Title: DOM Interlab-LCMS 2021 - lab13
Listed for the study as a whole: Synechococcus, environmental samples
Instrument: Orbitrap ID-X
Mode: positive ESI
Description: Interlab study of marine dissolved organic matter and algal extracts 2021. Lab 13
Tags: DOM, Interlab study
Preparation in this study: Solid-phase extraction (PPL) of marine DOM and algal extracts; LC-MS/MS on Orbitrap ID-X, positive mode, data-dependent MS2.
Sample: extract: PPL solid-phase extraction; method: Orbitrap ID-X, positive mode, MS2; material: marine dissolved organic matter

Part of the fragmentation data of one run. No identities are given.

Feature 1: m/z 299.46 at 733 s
MZ = [285.49,249.43,57.13,199.27,221.41,203.38,121.22,299.46,147.26,95.18,69.14,83.17,81.15,93.16,107.19,133.23,143.15,99.08]
ab = [999,642,373,366,306,306,279,237,234,227,220,215,203,192,188,170,66,38]

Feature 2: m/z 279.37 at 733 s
MZ = [279.37,219.27,201.25,279.47,247.41,279.51,219.39,261.44,95.18,81.15,109.21,173.55,121.22,135.25,149.17,279.42,145.24,159.27,67.12,220.28]
ab = [999,382,129,74,47,46,40,37,35,34,33,28,27,27,25,23,22,22,22,16]

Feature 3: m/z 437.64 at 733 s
MZ = [437.72,437.69,239.39,437.64,81.15,95.18,109.21,121.22,389.62,221.30,397.59,89.15,123.20,210.39,185.32,421.68,95.14,133.23,147.26,437.65]
ab = [999,711,235,204,152,141,132,127,125,121,113,108,96,96,92,84,84,83,81,59]

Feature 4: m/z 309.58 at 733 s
MZ = [69.14,83.17,95.18,109.21,97.20,81.15,123.24,111.23,291.56,137.27,273.53,71.16,161.29,121.22,147.26,107.19]
ab = [999,810,782,779,693,584,570,495,392,389,384,376,338,332,285,260]

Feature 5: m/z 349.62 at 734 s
MZ = [349.62,349.58,317.53,95.18,275.47,69.14,291.56,109.21,273.53,121.22,123.24,135.25,151.25,147.26,83.17,97.20]
ab = [999,400,214,164,151,144,142,127,126,125,113,109,108,104,101,100]

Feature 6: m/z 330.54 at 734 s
MZ = [169.27,229.35,263.46,246.40,281.49,270.46,135.25,284.48,299.52,186.32,235.44,109.21,313.55,95.18,217.41,295.52]
ab = [999,440,345,303,284,235,152,133,124,105,102,89,88,80,79,75]

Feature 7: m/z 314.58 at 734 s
MZ = [282.52,130.29,264.47,254.50,314.58,95.18,81.15,107.19,283.53,173.54,121.22,69.14,109.21,279.51,67.12,83.17]
ab = [999,499,264,245,227,171,159,149,129,123,111,105,103,100,95,93]

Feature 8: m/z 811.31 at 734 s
MZ = [369.55,117.21,370.55,175.31,233.41,327.46,811.22,150.20,146.85,176.31,681.07,551.02,537.34,173.54,293.37,788.45,323.46,169.64,335.59,177.30,146.84,132.18,157.28,115.19,146.87,139.00,146.98,146.83,136.13]
ab = [999,368,367,245,197,190,136,106,94,93,92,86,81,81,80,80,77,77,77,76,75,67,66,63,62,53,53,52,50]

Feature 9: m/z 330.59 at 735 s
MZ = [169.27,229.35,246.40,263.46,284.48,270.46,281.49,135.25,186.32,170.28,299.52,210.40,127.18,95.18,107.19,235.44]
ab = [999,432,326,279,246,198,164,129,124,119,117,89,89,85,80,75]

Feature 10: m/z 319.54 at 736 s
MZ = [279.37,319.54,233.38,173.55,301.51,95.18,107.19,119.20,319.58,215.36,121.22,245.40,219.27,259.43,159.27,166.25,287.45,69.10,124.01]
ab = [999,387,367,181,179,170,150,127,127,124,116,109,108,105,103,100,98,42,42]

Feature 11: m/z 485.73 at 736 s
MZ = [321.49,451.68,173.55,419.70,231.37,133.23,95.18,119.20,387.64,107.19,249.40,109.21,121.22,93.16,69.14,451.75,147.26,437.72,123.24,135.25,149.17,455.70,469.72,445.70,437.66]
ab = [999,902,777,763,755,749,547,529,528,498,466,450,440,400,396,385,368,365,364,356,335,308,245,237,234]

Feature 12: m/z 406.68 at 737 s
MZ = [171.31,201.31,157.28,215.34,357.56,406.67,173.54,95.18,172.31,365.59,329.54,107.19,375.59,109.21,81.15,389.62,133.23,406.70]
ab = [999,605,328,272,179,172,146,129,109,93,88,87,81,80,73,70,67,40]

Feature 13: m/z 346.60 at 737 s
MZ = [283.47,265.44,209.40,297.50,284.48,237.42,111.15,95.18,109.21,81.15,247.41,121.22,191.37,201.36,219.39,298.51]
ab = [999,224,213,197,147,130,101,58,44,40,39,39,38,37,34,33]

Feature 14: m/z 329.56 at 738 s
MZ = [169.27,283.47,265.44,229.35,246.40,270.46,209.40,95.18,111.15,135.25,186.32,81.15,237.42,109.21,121.22,329.54,85.11]
ab = [999,546,519,478,300,291,250,229,182,175,171,158,150,136,114,111,39]

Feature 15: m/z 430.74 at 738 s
MZ = [349.58,331.55,303.53,381.64,363.61,350.59,81.15,332.56,95.18,135.25,382.65,121.22,395.67,109.21,149.28,313.53,364.62,413.70,430.69]
ab = [999,680,561,516,459,199,136,129,115,112,109,107,100,99,94,92,91,63,50]

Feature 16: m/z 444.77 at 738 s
MZ = [395.67,331.59,317.56,349.62,173.54,121.22,95.18,363.61,377.64,81.15,133.23,427.73,315.49,135.25,109.21,359.61,427.67,396.68,111.19,123.20,409.70,391.67,444.74,444.68,444.78]
ab = [999,913,736,667,590,584,577,538,473,457,422,402,401,365,356,356,343,339,308,296,260,255,218,217,195]

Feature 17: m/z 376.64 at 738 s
MZ = [203.33,125.22,189.30,97.20,185.30,345.57,83.17,217.36,157.28,153.24,111.19,107.19,204.33,277.49,139.25,241.42,69.10]
ab = [999,517,377,296,251,225,195,161,159,133,122,114,108,106,106,106,30]

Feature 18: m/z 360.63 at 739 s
MZ = [265.48,215.39,233.42,311.53,95.18,81.15,261.44,279.47,135.25,67.12,297.50,109.21,266.48,121.22,235.44,123.24]
ab = [999,394,367,345,322,278,228,226,200,194,193,175,168,160,154,139]

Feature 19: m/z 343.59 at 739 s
MZ = [95.18,295.52,265.48,81.15,215.39,67.12,233.42,109.21,121.22,135.25,279.47,261.44,133.23,123.24,267.50,83.17]
ab = [999,958,859,701,701,558,524,489,411,396,375,370,336,331,279,272]

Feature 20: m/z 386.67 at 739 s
MZ = [91.14,109.21,95.18,296.62,293.54,321.56,347.61,81.15,123.24,339.59,347.56,339.53,137.23,133.23,83.17,69.14]
ab = [999,936,834,815,744,719,714,673,621,594,588,553,515,514,498,484]

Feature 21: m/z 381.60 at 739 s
MZ = [381.60,381.64,331.55,135.25,349.58,173.54,95.18,317.53,121.22,81.15,123.20,133.23,305.55,93.16,331.59,123.24]
ab = [999,168,82,65,65,51,49,49,45,40,36,36,32,32,32,31]

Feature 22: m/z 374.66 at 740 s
MZ = [279.51,109.21,325.56,123.24,293.50,81.15,95.18,265.48,307.53,275.47,374.61,121.22,247.45,83.17,315.51,135.25]
ab = [999,723,721,592,589,539,526,469,439,408,334,298,286,276,253,251]

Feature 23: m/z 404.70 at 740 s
MZ = [213.32,245.42,404.65,203.33,355.54,69.14,121.22,171.31,173.54,157.28,387.60,125.22,277.49,95.18,123.20,97.20,149.17,387.66,404.68]
ab = [999,261,259,251,226,225,219,199,189,187,185,181,176,175,172,172,166,141,130]

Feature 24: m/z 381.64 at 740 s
MZ = [381.60,381.64,331.56,135.25,121.22,95.18,317.53,349.58,81.15,173.54,109.21,107.19,147.26,123.20,133.23,119.20]
ab = [999,123,72,55,50,48,48,46,40,40,37,35,34,32,30,30]

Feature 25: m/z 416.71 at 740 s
MZ = [335.55,317.53,349.58,307.53,385.64,229.37,289.50,367.61,336.56,318.53,147.26,243.40,95.18,109.21,350.59,399.67,121.22,416.66]
ab = [999,652,540,423,284,267,194,186,154,148,134,127,124,119,100,91,87,52]

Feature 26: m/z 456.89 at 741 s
MZ = [456.89,213.40,270.55,185.34,298.61,88.16,271.55,214.40,173.55,456.69,121.22,109.21,95.18,456.75,133.23,123.24,81.15,149.28,145.24,389.66,456.87,425.65,389.69]
ab = [999,423,359,88,82,78,52,42,38,33,32,31,31,29,25,23,23,22,20,17,16,15,13]

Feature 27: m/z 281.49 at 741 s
MZ = [263.46,235.44,81.15,109.21,281.49,95.18,133.23,249.43,93.16,165.29,119.20,69.14,151.26,217.41,67.12,107.19]
ab = [999,209,106,103,103,94,78,69,68,67,59,57,56,55,54,54]

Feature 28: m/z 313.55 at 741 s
MZ = [263.46,235.44,281.49,264.47,217.41,245.43,95.18,299.52,165.29,227.40,81.15,109.21,147.26,121.22,161.29,69.14]
ab = [999,188,107,107,89,79,53,50,48,46,46,45,41,40,39,39]

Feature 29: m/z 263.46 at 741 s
MZ = [263.46,263.42,235.44,95.18,207.30,217.41,81.15,245.43,165.29,93.16,109.21,107.19,151.18,123.20,67.12,179.32,121.22,67.94]
ab = [999,740,441,227,213,212,189,188,182,177,162,158,154,142,138,123,118,23]

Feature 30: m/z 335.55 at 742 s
MZ = [335.55,109.21,335.59,275.47,95.18,317.56,81.15,89.15,303.50,317.53,69.14,107.19,157.28,123.24,97.20,121.22,146.85,146.83,146.84,233.25]
ab = [999,115,101,72,71,70,68,63,61,57,55,54,48,48,46,45,26,25,23,19]
